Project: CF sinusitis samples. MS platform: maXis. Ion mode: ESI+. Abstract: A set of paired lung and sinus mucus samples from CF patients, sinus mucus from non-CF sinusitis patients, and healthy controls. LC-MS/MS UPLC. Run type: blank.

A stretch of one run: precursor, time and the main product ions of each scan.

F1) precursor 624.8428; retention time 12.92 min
135.001 <22>
136.007 <22>
150.121 <23>
200.950 <49>
216.920 <59>
218.939 <21>
226.948 <100>
255.122 <29>
268.955 <21>
300.906 <20>
353.195 <31>
362.929 <21>
402.244 <25>
420.882 <22>
432.273 <24>
434.892 <21>
508.914 <27>
622.436 <27>

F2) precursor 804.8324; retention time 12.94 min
125.017 <31>
158.957 <44>
200.958 <33>
226.945 <100>
242.929 <29>
265.953 <31>
270.976 <26>
311.004 <28>
336.919 <27>
404.963 <25>
430.903 <71>
474.922 <26>
505.234 <28>
577.170 <27>
600.872 <27>
609.869 <26>
702.845 <28>
713.825 <34>

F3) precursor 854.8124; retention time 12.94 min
158.961 <88>
200.958 <39>
226.947 <97>
311.970 <39>
362.917 <33>
447.911 <34>
514.869 <35>
515.051 <39>
515.884 <35>
559.930 <37>
579.879 <33>
582.871 <41>
583.855 <75>
636.888 <33>
650.852 <100>
692.818 <35>
802.246 <38>
838.842 <35>

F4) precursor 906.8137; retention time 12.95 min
158.959 <20>
200.946 <13>
226.946 <94>
226.986 <11>
241.207 <10>
243.944 <11>
265.960 <12>
270.968 <13>
317.038 <11>
319.079 <12>
362.922 <72>
404.891 <12>
420.871 <14>
430.907 <100>
432.886 <14>
498.894 <59>
540.900 <11>
566.882 <32>

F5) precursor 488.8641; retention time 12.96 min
120.986 <39>
134.999 <37>
158.964 <100>
167.011 <35>
208.946 <48>
209.073 <37>
216.918 <60>
226.946 <98>
230.926 <32>
232.922 <33>
240.917 <42>
250.172 <41>
255.110 <49>
328.187 <37>
355.131 <38>
366.894 <35>
486.244 <54>
487.345 <76>

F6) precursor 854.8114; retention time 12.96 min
158.962 <58>
189.130 <41>
200.948 <62>
226.946 <100>
270.978 <44>
362.918 <59>
375.946 <39>
378.905 <47>
430.902 <78>
442.935 <38>
446.903 <59>
446.937 <45>
447.897 <66>
448.950 <38>
514.888 <96>
582.875 <52>
610.911 <38>
626.873 <38>

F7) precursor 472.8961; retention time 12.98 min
135.006 <10>
135.010 <16>
158.962 <29>
177.104 <12>
200.949 <100>
201.955 <24>
203.068 <11>
216.144 <11>
268.749 <11>
270.972 <39>
297.989 <12>
310.927 <14>
336.920 <12>
339.158 <10>
347.128 <12>
353.191 <11>
471.318 <16>
471.354 <11>

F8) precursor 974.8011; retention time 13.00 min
158.961 <29>
200.949 <18>
226.951 <17>
228.954 <29>
290.991 <18>
362.918 <36>
420.875 <17>
430.906 <100>
430.995 <18>
451.888 <19>
498.895 <82>
566.866 <21>
608.887 <24>
634.873 <61>
635.995 <18>
702.858 <35>
702.931 <17>
725.678 <16>

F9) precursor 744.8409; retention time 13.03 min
158.964 <30>
200.946 <47>
217.099 <24>
226.948 <77>
294.934 <44>
336.922 <74>
362.925 <26>
401.937 <50>
404.909 <94>
405.904 <23>
406.945 <32>
430.914 <48>
472.897 <100>
473.894 <34>
474.931 <31>
526.820 <24>
540.872 <88>
610.907 <25>

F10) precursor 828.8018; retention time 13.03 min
165.143 <31>
200.949 <34>
226.948 <89>
227.954 <33>
294.935 <60>
295.945 <27>
352.891 <100>
354.947 <33>
362.919 <79>
404.911 <33>
420.874 <78>
430.906 <46>
554.293 <33>
583.123 <26>
608.870 <36>
623.792 <27>
692.846 <29>
825.962 <42>

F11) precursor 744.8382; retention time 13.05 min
158.961 <27>
159.957 <15>
195.002 <16>
200.949 <100>
206.897 <20>
216.926 <16>
218.926 <19>
226.948 <25>
265.954 <36>
268.942 <16>
270.975 <43>
298.921 <16>
336.923 <100>
337.935 <16>
362.913 <21>
401.925 <15>
404.897 <57>
430.910 <18>

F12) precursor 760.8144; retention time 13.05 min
158.963 <72>
200.958 <36>
216.917 <53>
226.951 <100>
336.913 <40>
353.915 <38>
362.922 <55>
406.939 <45>
420.878 <65>
430.913 <95>
431.909 <39>
488.860 <44>
488.872 <79>
490.863 <49>
491.848 <43>
498.888 <64>
558.858 <52>
692.788 <45>

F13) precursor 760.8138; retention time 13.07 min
140.962 <24>
150.135 <17>
200.951 <24>
216.920 <61>
226.947 <100>
264.894 <21>
294.932 <33>
337.946 <20>
342.863 <17>
349.937 <19>
352.890 <59>
362.923 <35>
404.908 <19>
420.883 <53>
421.915 <19>
472.873 <28>
472.888 <27>
489.959 <19>

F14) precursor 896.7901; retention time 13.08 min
150.129 <28>
158.959 <88>
226.948 <100>
227.949 <26>
294.931 <50>
338.960 <39>
352.893 <33>
354.888 <27>
362.924 <73>
369.204 <28>
404.915 <32>
420.877 <50>
422.881 <44>
485.915 <26>
488.885 <45>
490.870 <26>
491.908 <25>
605.875 <32>

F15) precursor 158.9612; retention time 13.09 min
115.049 <28>
132.060 <36>
143.068 <14>
145.070 <100>
146.077 <30>

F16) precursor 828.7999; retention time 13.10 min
158.960 <48>
159.967 <21>
200.945 <34>
219.033 <22>
226.949 <100>
227.952 <22>
265.954 <28>
298.917 <21>
352.922 <32>
354.897 <34>
362.926 <51>
420.878 <93>
422.883 <43>
430.905 <23>
488.865 <20>
502.884 <24>
556.874 <29>
692.815 <37>

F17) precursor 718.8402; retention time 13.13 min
158.958 <22>
200.948 <49>
226.946 <59>
227.949 <26>
230.921 <13>
243.947 <22>
244.977 <14>
268.935 <15>
270.981 <19>
310.922 <41>
336.922 <29>
378.908 <100>
446.898 <28>
448.932 <23>
462.876 <13>
514.891 <19>
530.903 <15>
716.604 <14>

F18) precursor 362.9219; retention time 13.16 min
90.975 <28>
148.111 <22>
149.120 <13>
158.961 <100>
159.962 <9>
160.963 <20>
161.881 <9>
162.015 <12>
176.964 <13>
215.034 <8>
226.947 <38>
230.053 <18>
232.060 <23>
233.060 <11>
240.050 <29>
242.057 <9>
243.046 <8>
337.182 <8>

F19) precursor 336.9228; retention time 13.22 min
135.001 <35>
200.946 <100>
230.057 <47>
272.846 <25>
307.121 <48>
317.226 <34>
323.148 <37>

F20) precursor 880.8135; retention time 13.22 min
158.960 <57>
184.069 <50>
200.944 <91>
226.947 <100>
227.952 <30>
304.881 <36>
336.920 <66>
340.934 <35>
362.916 <51>
388.854 <31>
404.908 <59>
472.894 <91>
522.603 <36>
540.878 <52>
608.850 <48>
658.787 <33>
676.899 <31>
725.742 <34>

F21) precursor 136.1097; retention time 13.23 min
92.047 <9>
93.072 <8>
96.073 <7>
103.051 <8>
105.052 <9>
106.062 <17>
107.069 <9>
115.052 <11>
117.054 <10>
118.058 <7>
120.078 <76>
121.085 <100>
122.033 <6>
122.089 <13>
134.092 <19>
136.110 <38>

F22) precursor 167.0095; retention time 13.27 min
84.958 <31>
122.088 <34>
125.989 <32>
132.899 <54>
134.090 <25>
136.104 <100>
137.121 <41>
150.009 <31>
151.127 <36>
152.953 <20>
154.075 <22>

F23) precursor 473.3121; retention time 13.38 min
149.004 <15>
200.062 <28>
202.054 <21>
207.069 <39>
223.057 <51>
223.081 <18>
314.333 <15>
324.907 <18>
326.836 <15>
351.835 <20>
364.181 <20>
366.837 <15>
371.138 <16>
384.366 <16>
389.808 <18>
392.307 <15>
392.871 <17>
473.311 <100>

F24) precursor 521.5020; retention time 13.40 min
214.917 <62>
395.470 <98>
424.469 <81>
441.729 <56>
442.479 <82>
443.165 <55>
447.870 <56>
450.996 <59>
451.483 <100>
458.431 <53>
459.318 <54>
468.870 <58>
480.477 <79>
480.956 <59>
498.477 <71>
498.987 <62>
507.501 <54>
507.991 <57>

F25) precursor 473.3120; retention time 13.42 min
133.048 <37>
149.043 <28>
167.049 <36>
200.056 <100>
207.066 <45>
224.054 <41>
250.941 <26>
287.779 <32>
295.935 <27>
326.854 <32>
350.827 <26>
359.310 <33>
399.427 <30>
416.319 <29>
426.853 <27>
458.035 <27>
469.335 <26>
473.315 <78>

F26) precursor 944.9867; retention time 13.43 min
308.252 <45>
590.828 <58>
595.306 <59>
665.047 <65>
679.796 <40>
763.636 <54>
768.147 <85>
787.735 <39>
792.597 <45>
796.411 <56>
799.616 <36>
801.615 <78>
807.644 <46>
815.474 <56>
816.662 <36>
856.643 <39>
878.992 <45>
944.976 <100>

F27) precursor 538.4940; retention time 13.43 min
255.113 <18>
377.458 <22>
379.124 <20>
394.822 <20>
424.467 <23>
427.832 <17>
433.826 <20>
442.476 <29>
455.142 <23>
466.077 <20>
472.155 <20>
472.890 <21>
480.469 <33>
485.811 <20>
488.489 <19>
498.484 <100>
507.495 <85>
508.115 <19>

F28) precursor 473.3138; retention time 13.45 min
133.047 <41>
200.061 <28>
202.059 <15>
207.065 <75>
214.917 <21>
223.061 <32>
224.064 <14>
225.077 <22>
295.196 <15>
331.838 <16>
358.285 <18>
358.861 <19>
365.101 <15>
366.833 <15>
380.323 <20>
382.896 <16>
407.349 <19>
473.316 <100>

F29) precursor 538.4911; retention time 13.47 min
341.313 <14>
386.472 <51>
386.969 <14>
424.469 <17>
433.476 <29>
451.488 <29>
466.335 <17>
476.851 <18>
480.254 <16>
480.476 <57>
480.708 <14>
480.970 <18>
489.479 <19>
492.416 <16>
492.773 <15>
498.404 <15>
498.490 <57>
507.492 <100>

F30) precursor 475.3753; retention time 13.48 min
133.046 <29>
149.042 <48>
150.042 <13>
188.031 <11>
200.059 <30>
207.067 <100>
208.067 <19>
209.060 <19>
223.063 <51>
224.062 <16>
225.055 <29>
270.118 <22>
346.932 <15>
367.337 <13>
393.467 <14>
398.823 <12>
407.835 <12>
473.313 <72>

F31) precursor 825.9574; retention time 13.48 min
189.111 <21>
593.666 <28>
624.678 <30>
650.826 <27>
656.224 <16>
656.356 <26>
660.825 <16>
663.083 <20>
665.099 <17>
692.673 <18>
694.167 <18>
697.127 <18>
703.167 <17>
704.698 <20>
722.684 <17>
742.355 <17>
823.010 <17>
825.960 <100>

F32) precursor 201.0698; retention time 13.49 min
94.932 <18>
101.949 <31>
112.940 <16>
116.927 <33>
122.946 <51>
124.945 <15>
130.962 <23>
131.937 <19>
134.937 <15>
139.951 <17>
140.957 <74>
150.949 <49>
158.967 <100>
160.973 <20>
164.962 <19>
176.977 <42>
180.952 <16>
194.907 <18>

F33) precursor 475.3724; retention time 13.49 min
133.006 <15>
148.989 <18>
149.043 <35>
167.051 <15>
191.940 <19>
200.059 <34>
202.054 <21>
207.065 <49>
208.068 <19>
223.058 <100>
268.100 <17>
288.884 <18>
313.328 <15>
334.811 <18>
353.805 <17>
432.844 <25>
450.873 <16>
473.312 <45>

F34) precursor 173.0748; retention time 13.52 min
97.026 <43>
112.948 <46>
116.928 <100>
118.931 <70>
122.945 <43>
125.957 <46>
134.943 <46>
135.147 <13>
136.949 <30>
137.009 <24>
154.948 <46>
156.956 <51>
158.967 <50>
159.105 <32>
162.936 <49>
168.911 <46>
170.872 <24>

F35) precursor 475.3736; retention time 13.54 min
133.045 <51>
135.043 <14>
149.042 <23>
169.048 <16>
200.057 <32>
202.059 <21>
207.065 <35>
208.068 <20>
223.060 <100>
224.068 <15>
225.073 <26>
241.068 <13>
279.900 <13>
326.800 <18>
329.154 <13>
357.806 <12>
389.836 <12>
473.311 <45>

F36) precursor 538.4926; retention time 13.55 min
166.089 <23>
179.006 <25>
209.142 <25>
308.874 <25>
386.464 <23>
395.480 <45>
424.468 <42>
430.971 <23>
439.319 <23>
442.471 <38>
442.981 <24>
451.486 <44>
480.478 <40>
487.671 <26>
489.482 <27>
498.485 <100>
498.596 <29>
507.485 <80>

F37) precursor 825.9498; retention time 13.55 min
90.930 <4>
241.068 <29>
432.198 <29>
553.300 <35>
571.956 <40>
611.684 <41>
663.734 <23>
686.741 <26>
698.142 <19>
701.132 <18>
715.688 <20>
718.998 <7>
727.771 <13>
757.632 <23>
790.173 <25>
822.005 <17>
825.956 <100>

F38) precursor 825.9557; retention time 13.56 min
147.009 <11>
185.160 <19>
219.145 <11>
277.106 <9>
577.342 <22>
590.741 <12>
650.978 <17>
662.708 <25>
684.703 <16>
698.725 <19>
702.787 <15>
708.719 <16>
709.869 <11>
711.711 <15>
751.678 <10>
752.628 <7>
756.766 <9>
825.958 <100>

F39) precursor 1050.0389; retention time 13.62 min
120.075 <27>
129.050 <100>
131.058 <27>
723.755 <18>
784.176 <31>
809.206 <16>
815.451 <22>
849.140 <18>
906.762 <17>
907.631 <19>
916.388 <32>
937.936 <20>
944.029 <23>
946.905 <17>
972.695 <25>
1005.951 <41>
1006.943 <18>
1006.994 <20>

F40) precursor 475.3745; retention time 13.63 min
133.045 <21>
134.047 <13>
149.042 <20>
167.052 <23>
168.057 <9>
169.055 <9>
200.058 <12>
202.054 <12>
207.064 <100>
208.063 <29>
221.088 <14>
223.060 <69>
224.059 <9>
225.059 <15>
331.857 <10>
367.318 <8>
416.827 <9>
473.313 <28>

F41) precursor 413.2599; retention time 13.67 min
229.126 <44>
232.205 <44>
238.934 <52>
274.888 <74>
290.845 <55>
307.864 <44>
314.855 <46>
316.838 <90>
317.836 <48>
318.852 <100>
333.359 <46>
335.313 <61>
335.848 <48>
348.869 <68>
350.867 <70>
354.880 <45>
370.812 <52>
390.288 <45>

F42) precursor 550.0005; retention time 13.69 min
115.956 <100>
133.963 <41>
166.939 <28>
305.129 <28>
308.909 <31>
384.463 <33>
431.504 <56>
442.479 <31>
451.487 <28>
462.981 <28>
469.542 <27>
471.502 <28>
498.978 <34>
507.495 <36>
507.536 <32>
510.482 <40>
518.998 <44>
519.509 <36>

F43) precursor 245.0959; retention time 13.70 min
97.986 <50>
101.948 <66>
114.950 <46>
146.917 <45>
148.974 <50>
154.069 <50>
160.986 <53>
162.008 <46>
164.906 <56>
165.945 <58>
169.914 <61>
178.926 <66>
186.898 <56>
195.909 <100>
201.952 <72>
232.940 <49>
239.929 <68>
241.934 <48>

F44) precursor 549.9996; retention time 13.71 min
95.007 <62>
111.114 <30>
115.958 <81>
193.050 <32>
300.092 <34>
305.192 <31>
307.892 <30>
364.858 <30>
395.482 <100>
398.771 <38>
404.971 <37>
424.960 <40>
425.854 <33>
431.863 <34>
435.980 <32>
442.473 <30>
446.010 <32>
492.799 <34>

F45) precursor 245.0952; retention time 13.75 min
101.956 <53>
121.083 <61>
148.972 <56>
150.006 <54>
152.061 <54>
167.915 <65>
172.129 <51>
181.137 <51>
193.969 <67>
199.927 <59>
201.994 <53>
203.031 <51>
209.957 <62>
221.923 <81>
226.039 <51>
227.922 <53>
230.927 <100>
245.097 <81>

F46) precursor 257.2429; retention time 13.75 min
107.087 <39>
132.901 <44>
144.958 <37>
153.897 <35>
158.879 <36>
159.108 <36>
162.893 <38>
170.953 <36>
176.928 <38>
181.976 <40>
194.918 <48>
200.924 <100>
212.938 <41>
216.930 <39>
218.948 <34>
218.974 <34>
236.945 <52>
241.924 <42>

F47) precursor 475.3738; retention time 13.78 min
133.048 <38>
149.042 <81>
150.041 <14>
167.052 <19>
200.057 <18>
202.058 <20>
207.065 <100>
208.068 <15>
223.060 <78>
224.061 <24>
225.072 <28>
226.069 <16>
227.072 <14>
341.938 <14>
353.801 <16>
360.322 <14>
390.867 <14>
473.313 <58>

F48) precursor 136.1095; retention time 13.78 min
106.064 <23>
116.930 <47>
120.077 <100>
120.938 <38>
121.087 <85>
122.088 <48>
133.977 <51>
134.094 <18>
134.145 <20>
136.111 <97>

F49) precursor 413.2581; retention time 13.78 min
244.971 <56>
266.873 <60>
267.833 <51>
269.866 <52>
274.886 <76>
284.184 <70>
292.904 <73>
308.297 <56>
308.878 <63>
310.846 <52>
315.845 <56>
333.832 <52>
334.854 <93>
341.857 <71>
352.859 <58>
359.864 <66>
362.815 <56>
370.876 <100>

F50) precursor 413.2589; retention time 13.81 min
121.107 <44>
131.006 <44>
162.137 <45>
189.974 <46>
285.340 <51>
294.888 <56>
299.909 <69>
300.809 <45>
300.892 <49>
303.192 <50>
316.849 <100>
346.917 <46>
351.894 <51>
352.821 <86>
352.862 <66>
370.701 <48>
370.869 <79>
371.882 <45>

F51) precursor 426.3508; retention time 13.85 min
133.048 <80>
135.046 <35>
149.044 <100>
150.044 <38>
152.026 <29>
167.055 <27>
175.002 <21>
207.066 <20>
241.071 <20>
250.918 <22>
257.155 <25>
298.890 <27>
313.818 <20>
320.831 <21>
348.873 <21>
353.299 <24>
368.963 <20>
374.862 <20>

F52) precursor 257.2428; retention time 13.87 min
103.022 <19>
140.913 <38>
152.948 <19>
155.916 <20>
176.932 <21>
198.915 <100>
198.948 <19>
200.921 <70>
200.963 <22>
201.921 <19>
203.028 <19>
210.237 <26>
213.106 <22>
216.917 <38>
217.931 <23>
218.930 <76>
219.885 <19>
234.932 <47>

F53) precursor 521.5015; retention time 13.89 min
107.964 <100>
223.051 <46>
339.969 <47>
341.243 <46>
395.473 <78>
424.481 <51>
425.826 <47>
427.046 <61>
442.480 <81>
442.541 <45>
451.977 <90>
480.470 <54>
481.348 <52>
498.440 <50>
498.662 <49>
498.982 <94>
501.680 <48>
507.480 <54>

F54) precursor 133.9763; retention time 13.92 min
89.951 <81>
106.062 <46>
116.929 <69>
120.078 <100>
121.087 <65>
133.979 <76>

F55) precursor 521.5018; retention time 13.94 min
150.980 <30>
386.473 <48>
395.481 <84>
407.068 <32>
410.839 <31>
423.337 <32>
424.977 <34>
433.780 <33>
442.483 <100>
449.772 <27>
451.997 <31>
453.807 <27>
458.133 <29>
463.919 <28>
478.442 <35>
480.474 <64>
498.485 <61>
507.487 <27>

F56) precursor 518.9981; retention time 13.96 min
257.148 <31>
395.478 <41>
407.811 <36>
412.814 <38>
415.361 <31>
424.471 <36>
433.233 <51>
433.826 <31>
436.911 <32>
441.466 <36>
442.479 <79>
445.792 <34>
451.482 <31>
480.480 <60>
490.805 <33>
498.481 <71>
500.828 <32>
507.485 <100>

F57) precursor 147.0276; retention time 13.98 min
106.003 <51>
112.921 <45>
116.927 <39>
118.056 <43>
118.920 <51>
123.971 <46>
124.013 <30>
135.099 <100>
141.021 <48>

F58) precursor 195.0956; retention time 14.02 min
101.022 <37>
116.930 <34>
130.962 <33>
132.960 <36>
134.936 <37>
138.061 <32>
138.948 <32>
140.955 <61>
141.017 <40>
142.935 <29>
153.949 <35>
156.957 <100>
161.995 <32>
162.953 <31>
167.034 <37>
170.940 <34>
174.969 <52>
179.000 <35>
